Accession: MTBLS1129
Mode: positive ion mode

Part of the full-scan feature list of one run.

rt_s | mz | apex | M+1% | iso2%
58 | 347.149 | 9.8e4 | 14 | 3
58 | 319.155 | 7.8e4 | - | -
58 | 454.216 | 3.2e4 | 25 | 5
58 | 416.261 | 3.2e4 | 30 | 21
59 | 301.146 | 1.5e5 | 9 | -
59 | 470.185 | 8.5e4 | 15 | 4
59 | 399.113 | 5.2e4 | 12 | 5
59 | 462.198 | 2.3e4 | 48 | -
59 | 216.053 | 1.1e5 | 7 | -
61 | 214.918 | 1.1e6 | 4 | -
61 | 84.959 | 1.0e6 | - | -
61 | 186.923 | 2.3e5 | - | -
61 | 232.929 | 1.1e5 | - | -
61 | 298.043 | 1.1e5 | - | -
61 | 279.094 | 7.1e4 | - | -
65 | 211.003 | 3.5e4 | 6 | -
65 | 127.051 | 1.0e5 | - | -
71 | 246.132 | 3.6e4 | 12 | -
73 | 141.959 | 2.8e4 | - | -
77 | 110.009 | 3.0e4 | - | -
81 | 331.072 | 1.1e5 | 12 | -
81 | 185.014 | 5.7e4 | 5 | -
81 | 166.039 | 4.8e4 | 13 | -
81 | 226.037 | 4.3e4 | 7 | -
81 | 231.017 | 3.6e4 | - | -
81 | 244.050 | 5.9e4 | 8 | -
88 | 137.046 | 2.6e4 | - | -
88 | 291.070 | 3.6e4 | 11 | -
91 | 214.918 | 1.0e6 | 4 | -
91 | 84.959 | 9.8e5 | - | -
91 | 186.923 | 2.1e5 | - | -
91 | 238.885 | 1.1e5 | - | -
91 | 232.929 | 1.1e5 | - | -
91 | 298.043 | 1.0e5 | 15 | -
91 | 316.053 | 3.9e4 | - | -
91 | 241.980 | 3.5e4 | - | -
91 | 88.952 | 3.0e4 | - | -
91 | 362.887 | 3.0e4 | - | -
92 | 214.091 | 6.7e4 | - | -
92 | 236.070 | 3.0e4 | - | -
98 | 158.027 | 2.7e4 | - | -
100 | 173.078 | 3.0e4 | - | -
103 | 128.019 | 2.4e4 | - | -
103 | 143.998 | 1.2e5 | 3 | -
106 | 137.046 | 2.9e4 | - | -
106 | 275.077 | 2.8e4 | - | -
106 | 188.067 | 1.1e5 | 7 | 1
109 | 246.206 | 2.3e4 | - | -
111 | 125.987 | 1.4e5 | - | -
111 | 97.992 | 3.4e4 | - | -
113 | 167.090 | 4.8e4 | - | -
113 | 149.060 | 5.7e4 | 9 | -
114 | 120.084 | 3.5e6 | 17 | -
114 | 120.336 | 1.0e5 | - | -
114 | 204.034 | 3.1e4 | 10 | -
114 | 564.149 | 2.5e4 | 64 | -
114 | 470.625 | 2.3e4 | 53 | -
114 | 103.055 | 1.4e6 | 7 | 1
114 | 369.114 | 3.7e5 | 14 | 2
114 | 118.066 | 2.4e5 | - | -
114 | 95.050 | 2.0e5 | 5 | -
114 | 572.138 | 1.8e5 | 21 | 5
114 | 250.038 | 1.3e5 | 9 | -
114 | 102.047 | 1.2e5 | - | -
114 | 534.192 | 1.2e5 | 23 | 4
114 | 91.055 | 8.2e4 | 7 | -
114 | 119.073 | 7.0e4 | - | -
114 | 77.038 | 4.5e4 | 6 | -
114 | 120.879 | 4.2e4 | - | -
114 | 93.070 | 3.5e4 | 11 | -
114 | 388.088 | 3.4e4 | 43 | -
114 | 117.056 | 3.1e4 | - | -
114 | 518.211 | 2.9e4 | 35 | 23
114 | 556.168 | 2.8e4 | 31 | 8
114 | 391.093 | 2.8e4 | 17 | -
115 | 131.049 | 2.3e4 | - | -
115 | 166.086 | 6.2e5 | - | -
115 | 281.075 | 2.5e4 | 13 | -
115 | 307.063 | 4.4e4 | 11 | -
115 | 153.041 | 4.2e4 | - | -
118 | 320.096 | 2.3e5 | 10 | -
118 | 336.069 | 3.0e4 | - | -
118 | 152.058 | 2.0e5 | 4 | -
118 | 298.115 | 2.3e4 | 13 | -
119 | 602.190 | 2.5e4 | 22 | -
119 | 305.087 | 3.2e5 | 9 | 1
119 | 137.047 | 1.2e5 | 5 | -
119 | 587.180 | 7.1e4 | 16 | -
119 | 321.059 | 4.3e4 | 11 | -
120 | 143.998 | 8.3e4 | - | -
121 | 214.918 | 1.1e6 | - | -
121 | 84.959 | 9.8e5 | - | -
121 | 186.923 | 2.3e5 | - | -
121 | 232.929 | 1.1e5 | - | -
121 | 298.043 | 8.8e4 | 14 | -
121 | 279.094 | 6.3e4 | - | -
121 | 241.979 | 3.8e4 | - | -
121 | 316.053 | 3.3e4 | 7 | -
121 | 88.952 | 2.8e4 | - | -
121 | 389.201 | 2.5e4 | - | -
121 | 214.090 | 5.3e4 | - | -
122 | 326.146 | 2.6e4 | 15 | -
122 | 194.104 | 2.4e4 | - | -
122 | 427.222 | 3.0e4 | 41 | -
124 | 260.149 | 2.5e4 | - | -
125 | 427.142 | 3.4e4 | 18 | 7
126 | 172.073 | 1.7e6 | - | -
126 | 128.047 | 4.5e5 | - | -
126 | 173.073 | 9.0e4 | 8 | -
126 | 172.309 | 3.3e4 | - | -
127 | 258.064 | 2.6e4 | - | -
127 | 261.067 | 2.3e4 | - | -
127 | 239.085 | 2.3e4 | - | -
127 | 217.107 | 2.2e5 | - | -
127 | 220.117 | 5.7e4 | 9 | -
128 | 230.141 | 9.5e4 | 10 | -
128 | 334.113 | 8.3e4 | 11 | -
128 | 180.087 | 3.6e4 | - | -
130 | 209.129 | 6.3e4 | 10 | -
131 | 113.963 | 2.4e4 | - | -
131 | 267.173 | 2.6e6 | 15 | 1
131 | 289.153 | 7.1e4 | 13 | -
131 | 267.467 | 5.9e4 | 15 | -
132 | 260.149 | 4.0e4 | - | -
133 | 232.154 | 4.2e4 | 11 | -
133 | 297.169 | 2.3e4 | 33 | -
134 | 365.213 | 3.3e4 | 38 | -
134 | 302.197 | 1.4e5 | 12 | -
134 | 158.027 | 2.4e4 | - | -
135 | 185.014 | 1.6e5 | 5 | -
135 | 226.037 | 1.3e5 | 7 | -
135 | 242.011 | 2.9e4 | 14 | -
135 | 228.072 | 2.7e4 | - | -
135 | 208.028 | 2.4e4 | - | -
135 | 331.072 | 5.9e5 | 9 | 1
135 | 226.040 | 1.3e5 | 7 | -
135 | 315.093 | 1.0e5 | 21 | 17
135 | 166.039 | 6.7e4 | 12 | -
135 | 244.050 | 6.1e4 | 7 | -
135 | 515.075 | 5.8e4 | 15 | -
135 | 210.062 | 5.2e4 | 19 | 14
135 | 369.017 | 4.6e4 | 11 | -
135 | 203.022 | 3.7e4 | 7 | -
135 | 353.046 | 2.9e4 | 14 | -
136 | 296.136 | 2.9e5 | 10 | -
136 | 164.093 | 3.3e4 | - | -
137 | 181.072 | 3.3e4 | 8 | -
138 | 261.130 | 8.0e4 | 9 | -
138 | 97.991 | 4.4e4 | - | -
138 | 298.097 | 3.4e4 | 13 | 6
138 | 142.976 | 2.4e4 | - | -
138 | 125.987 | 1.6e5 | - | -
140 | 466.109 | 2.5e4 | 45 | -
140 | 306.038 | 2.4e4 | - | -
140 | 188.074 | 3.9e6 | - | -
140 | 146.060 | 2.1e6 | 8 | -
140 | 144.081 | 1.5e6 | 7 | -
140 | 118.066 | 1.5e6 | 5 | -
140 | 189.074 | 1.2e6 | 7 | -
140 | 170.060 | 5.5e5 | 8 | 1
140 | 188.212 | 5.1e5 | 15 | -
140 | 117.059 | 3.3e5 | - | -
140 | 143.074 | 3.2e5 | - | -
140 | 115.055 | 2.7e5 | 9 | -
140 | 159.092 | 2.7e5 | - | -
140 | 132.081 | 2.3e5 | 8 | -
140 | 447.136 | 2.2e5 | 18 | 3
140 | 188.319 | 2.1e5 | 3 | -
140 | 142.065 | 1.5e5 | - | -
140 | 130.064 | 1.1e5 | 13 | -
140 | 227.078 | 1.1e5 | 10 | -
140 | 289.049 | 7.9e4 | 14 | -
140 | 160.079 | 6.4e4 | - | -
140 | 689.169 | 5.9e4 | 30 | 9
140 | 485.359 | 3.8e4 | 26 | 5
140 | 91.054 | 3.4e4 | 8 | -
140 | 188.459 | 3.2e4 | - | -
140 | 284.071 | 2.5e4 | 15 | -
140 | 189.970 | 2.3e4 | - | -
140 | 243.044 | 5.3e4 | - | -
141 | 205.097 | 1.9e5 | 9 | -
143 | 143.997 | 6.5e4 | - | -
145 | 261.143 | 7.4e4 | 11 | -
146 | 305.158 | 7.1e4 | 10 | -
147 | 155.155 | 1.7e5 | 8 | -
149 | 294.132 | 8.4e4 | 13 | -
151 | 269.126 | 3.3e4 | - | -
151 | 214.919 | 1.1e6 | 4 | -
151 | 84.959 | 9.4e5 | - | -
151 | 186.923 | 2.1e5 | - | -
151 | 344.878 | 2.0e5 | - | -
151 | 232.929 | 1.1e5 | - | -
151 | 298.042 | 7.1e4 | - | -
151 | 241.980 | 3.4e4 | - | -
151 | 88.952 | 2.5e4 | - | -
151 | 316.053 | 2.4e4 | - | -
151 | 214.090 | 4.8e4 | - | -
152 | 510.583 | 7.3e4 | 78 | -
152 | 295.130 | 3.5e4 | 13 | -
152 | 195.086 | 4.2e4 | - | -
153 | 349.184 | 5.9e4 | - | -
153 | 327.200 | 2.6e4 | 13 | -
154 | 379.245 | 3.0e4 | 37 | -
154 | 547.759 | 2.7e4 | 49 | -
155 | 172.006 | 5.2e4 | 8 | -
155 | 153.996 | 5.1e4 | - | -
155 | 255.955 | 3.8e4 | 10 | -
157 | 316.212 | 2.5e5 | 12 | 2
157 | 442.591 | 4.5e4 | 72 | -
160 | 393.208 | 4.4e4 | 16 | 2
160 | 388.253 | 2.7e4 | 17 | -
161 | 543.617 | 3.4e4 | 87 | -
165 | 432.279 | 3.7e4 | 18 | -
165 | 437.235 | 3.4e4 | 16 | -
167 | 248.223 | 1.0e5 | - | -
169 | 578.307 | 3.6e4 | 100 | -
170 | 476.307 | 3.4e4 | 19 | -
170 | 481.261 | 2.5e4 | 19 | -
172 | 393.202 | 4.5e4 | 37 | -
172 | 523.934 | 2.3e4 | 84 | -
173 | 393.452 | 4.0e4 | - | -
175 | 520.332 | 2.4e4 | 20 | -
176 | 532.623 | 3.7e4 | 83 | -
179 | 437.252 | 3.5e4 | 40 | -
180 | 183.185 | 4.2e4 | 11 | -
181 | 331.091 | 2.9e4 | 17 | -
181 | 214.918 | 1.1e6 | - | -
181 | 84.959 | 9.3e5 | - | -
181 | 186.923 | 2.2e5 | - | -
181 | 344.878 | 1.9e5 | - | -
181 | 232.929 | 1.1e5 | - | -
181 | 279.094 | 6.0e4 | - | -
181 | 298.043 | 5.8e4 | - | -
181 | 362.888 | 2.9e4 | - | -
184 | 258.215 | 1.5e5 | 31 | -
184 | 515.420 | 5.5e4 | 27 | 4
187 | 470.761 | 4.4e4 | 52 | -
189 | 229.139 | 2.3e4 | - | -
189 | 239.088 | 4.8e4 | 9 | -
190 | 182.191 | 2.7e6 | 12 | 1
190 | 182.435 | 5.8e4 | - | -
196 | 347.087 | 3.8e4 | 15 | -
199 | 910.057 | 3.2e4 | - | -
199 | 308.175 | 1.0e5 | 18 | -
199 | 819.052 | 5.4e4 | - | -
199 | 819.252 | 4.1e4 | - | -
199 | 909.946 | 3.4e4 | - | -
199 | 909.834 | 2.8e4 | 90 | -
199 | 682.714 | 2.3e4 | - | -
199 | 744.683 | 5.4e4 | - | -
199 | 819.151 | 5.0e4 | - | -
199 | 744.867 | 4.2e4 | - | -
199 | 745.052 | 2.5e4 | - | -
200 | 185.114 | 4.1e4 | 8 | -
204 | 726.913 | 3.1e4 | 48 | -
204 | 744.673 | 8.6e4 | 46 | -
204 | 603.534 | 2.4e4 | 14 | -
205 | 744.426 | 5.3e4 | 139 | -
205 | 584.356 | 3.6e4 | 93 | -
211 | 214.918 | 1.0e6 | 4 | -
211 | 84.959 | 9.3e5 | - | -
211 | 186.923 | 2.0e5 | - | -
211 | 344.878 | 1.8e5 | - | -
211 | 232.928 | 9.1e4 | - | -
211 | 279.094 | 5.9e4 | - | -
211 | 298.043 | 4.8e4 | - | -
211 | 88.952 | 2.7e4 | - | -
213 | 171.151 | 6.3e5 | 7 | -
213 | 218.212 | 1.0e5 | 11 | -
213 | 193.131 | 6.1e4 | - | -
217 | 233.077 | 1.8e5 | 10 | -
219 | 97.991 | 5.0e4 | - | -
219 | 125.987 | 1.8e5 | - | -
228 | 283.106 | 4.4e4 | 16 | -
232 | 393.224 | 2.6e4 | 20 | -
232 | 353.230 | 4.6e4 | 20 | -
241 | 214.918 | 1.0e6 | 4 | -
241 | 84.959 | 9.0e5 | - | -
241 | 344.878 | 1.9e5 | - | -
241 | 232.928 | 9.2e4 | - | -
241 | 279.095 | 6.1e4 | - | -
241 | 298.043 | 4.9e4 | - | -
241 | 241.979 | 2.5e4 | - | -
254 | 382.153 | 2.4e4 | - | -
256 | 246.241 | 1.3e5 | 12 | -
256 | 187.127 | 5.2e5 | 8 | 3
256 | 435.167 | 2.3e5 | 18 | 46
256 | 479.141 | 4.0e4 | 18 | -
256 | 470.135 | 2.8e4 | 24 | 85
257 | 481.142 | 4.1e4 | - | -
259 | 353.229 | 2.7e4 | 15 | -
259 | 261.110 | 7.1e4 | - | -
261 | 199.181 | 1.8e5 | 10 | -
261 | 142.976 | 3.6e4 | - | -
264 | 261.110 | 2.0e5 | 11 | 2
271 | 214.918 | 1.0e6 | - | -
271 | 84.959 | 9.2e5 | - | -
271 | 344.878 | 1.9e5 | - | -
271 | 232.929 | 9.8e4 | - | -
271 | 279.095 | 5.4e4 | - | -
271 | 298.044 | 4.5e4 | - | -
279 | 158.154 | 1.2e5 | 8 | -
283 | 225.195 | 4.9e4 | 12 | -
286 | 158.026 | 2.7e4 | - | -
288 | 369.106 | 4.9e5 | 13 | 2
288 | 385.079 | 8.9e4 | 14 | 8
288 | 271.107 | 3.0e4 | 12 | -
288 | 347.123 | 2.3e4 | 17 | -
288 | 315.096 | 4.4e4 | 14 | -
290 | 355.263 | 8.0e4 | 21 | -
290 | 373.273 | 2.4e4 | 24 | -
291 | 309.130 | 3.0e4 | 13 | -
293 | 274.273 | 3.4e5 | 13 | 1
294 | 299.183 | 3.1e4 | 14 | -
295 | 230.246 | 2.8e4 | 15 | -
297 | 290.267 | 8.8e4 | 15 | 2
297 | 130.966 | 3.1e4 | 5 | -
301 | 214.918 | 9.8e5 | 4 | -
301 | 84.959 | 8.5e5 | - | -
301 | 186.923 | 2.0e5 | - | -
301 | 344.878 | 1.8e5 | - | -
301 | 232.928 | 9.3e4 | - | -
301 | 279.093 | 5.2e4 | 15 | -
301 | 298.043 | 3.8e4 | - | -
303 | 200.236 | 8.5e4 | 12 | -
306 | 491.228 | 1.5e5 | 20 | 49
306 | 215.158 | 1.3e5 | 10 | -
306 | 535.205 | 4.7e4 | 21 | 106
307 | 242.285 | 2.0e5 | 15 | -
308 | 254.249 | 3.5e4 | 14 | -
309 | 214.252 | 8.9e4 | - | -
312 | 230.246 | 2.6e4 | 15 | -
319 | 280.263 | 1.2e5 | 17 | -
319 | 387.323 | 5.1e4 | 19 | 3
325 | 268.264 | 2.3e4 | - | -
327 | 459.249 | 5.1e5 | 19 | 3
327 | 475.221 | 1.1e5 | 20 | 8
328 | 413.337 | 6.1e4 | 22 | 4
329 | 302.305 | 3.2e4 | 18 | -
331 | 214.918 | 1.0e6 | 4 | -
331 | 84.959 | 8.2e5 | - | -
331 | 344.878 | 1.8e5 | - | -
331 | 232.928 | 9.1e4 | - | -
331 | 279.095 | 5.5e4 | 6 | -
331 | 298.043 | 3.9e4 | - | -
333 | 272.200 | 2.5e4 | 16 | -
337 | 354.284 | 8.7e4 | 15 | 2
337 | 359.239 | 7.2e4 | 15 | -
337 | 337.105 | 9.7e4 | 16 | 2
338 | 263.201 | 6.3e4 | - | -
342 | 322.270 | 3.3e4 | 18 | -
343 | 282.281 | 8.1e5 | 15 | -
343 | 300.288 | 6.5e4 | 17 | 3
344 | 289.143 | 1.2e5 | 13 | 2
347 | 242.282 | 2.8e4 | 19 | -
349 | 255.193 | 6.1e4 | 12 | -
350 | 299.218 | 1.5e5 | 13 | 7
361 | 214.918 | 9.6e5 | - | -
361 | 84.959 | 7.9e5 | - | -
361 | 344.878 | 1.7e5 | - | -
361 | 232.929 | 9.1e4 | - | -
361 | 362.888 | 2.4e4 | - | -
361 | 81.520 | 2.4e4 | - | -
370 | 279.233 | 1.9e5 | 16 | 2
370 | 496.339 | 4.7e4 | 23 | -
375 | 303.231 | 7.0e4 | 18 | -
376 | 752.512 | 5.8e4 | 36 | 9
376 | 269.210 | 2.6e5 | 13 | 1
376 | 291.252 | 2.6e4 | 16 | -
376 | 313.236 | 5.1e5 | 12 | 1
377 | 708.487 | 1.5e5 | 32 | 6
377 | 357.262 | 4.2e4 | 17 | -
377 | 713.442 | 3.2e4 | 30 | 7
378 | 664.462 | 2.6e5 | 28 | 5
378 | 669.418 | 5.0e4 | 29 | 6
378 | 496.340 | 6.5e5 | 20 | 2
378 | 267.648 | 9.6e4 | - | -
378 | 104.108 | 7.1e4 | 5 | -
378 | 518.322 | 4.7e4 | 21 | 4
379 | 625.392 | 7.5e4 | 27 | 5
379 | 496.567 | 2.8e4 | 5 | -
379 | 620.435 | 3.9e5 | 26 | 4
380 | 576.409 | 4.5e5 | 25 | 4
380 | 581.367 | 1.0e5 | 27 | 4
381 | 515.356 | 2.3e4 | - | -
381 | 532.386 | 3.9e5 | 24 | 4
381 | 537.341 | 1.2e5 | 25 | 4
381 | 488.357 | 2.5e5 | 20 | 3
382 | 493.313 | 1.9e5 | 21 | 3
382 | 421.233 | 5.6e4 | 18 | 4
382 | 471.331 | 2.7e4 | - | -
382 | 405.261 | 2.1e5 | 17 | 2
382 | 449.289 | 2.0e5 | 20 | 3
382 | 361.235 | 1.4e5 | 17 | 2
382 | 444.332 | 1.1e5 | 20 | 3
382 | 427.305 | 3.4e4 | - | -
382 | 472.361 | 2.9e4 | - | -
383 | 428.335 | 2.5e4 | 23 | 4
383 | 383.279 | 2.3e4 | - | -
383 | 317.207 | 3.1e4 | 16 | -
